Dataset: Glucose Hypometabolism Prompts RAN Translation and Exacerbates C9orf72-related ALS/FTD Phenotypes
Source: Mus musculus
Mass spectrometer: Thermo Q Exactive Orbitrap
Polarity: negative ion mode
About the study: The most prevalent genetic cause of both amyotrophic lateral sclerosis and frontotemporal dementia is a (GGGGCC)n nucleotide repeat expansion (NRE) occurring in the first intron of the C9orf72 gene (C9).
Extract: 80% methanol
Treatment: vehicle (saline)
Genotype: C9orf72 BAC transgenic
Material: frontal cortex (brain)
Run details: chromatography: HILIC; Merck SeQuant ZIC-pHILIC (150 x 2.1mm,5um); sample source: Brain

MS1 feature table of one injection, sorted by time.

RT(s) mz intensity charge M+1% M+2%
565 125.900 6.7e4 - - -
565 469.168 6.1e4 - - -
565 320.062 6.0e4 - - -
565 228.088 5.2e4 - - -
565 215.033 4.0e4 - - -
565 237.008 4.0e4 - - -
565 166.051 3.9e4 - - -
565 367.099 2.9e4 - - -
565 128.010 2.3e4 - - -
565 203.056 1.9e4 - - -
565 229.071 1.9e4 - - -
567 179.056 2.3e5 1 9 -
567 573.219 1.4e5 1 22 -
567 145.062 8.9e4 - - -
567 171.006 7.8e4 - - -
567 318.096 7.0e4 - - -
567 421.028 6.9e4 - - -
567 294.069 6.5e4 - - -
567 347.025 6.1e4 - - -
567 306.047 4.0e4 - - -
567 797.319 3.2e4 - - -
567 242.052 3.1e4 - - -
567 195.044 2.9e4 - - -
567 203.104 2.9e4 - - -
567 338.099 2.5e4 - - -
567 113.061 2.4e4 - - -
567 413.080 2.2e4 - - -
567 270.046 1.9e4 - - -
567 172.025 1.8e4 - - -
568 302.101 2.4e5 - - -
568 169.098 1.4e5 - - -
568 370.146 1.1e5 - - -
568 644.267 9.2e4 - - -
568 232.094 9.0e4 - - -
568 540.216 8.4e4 - - -
568 413.131 6.1e4 - - -
568 431.141 5.8e4 - - -
568 83.025 4.6e4 - - -
568 302.052 4.2e4 - - -
568 338.120 3.5e4 - - -
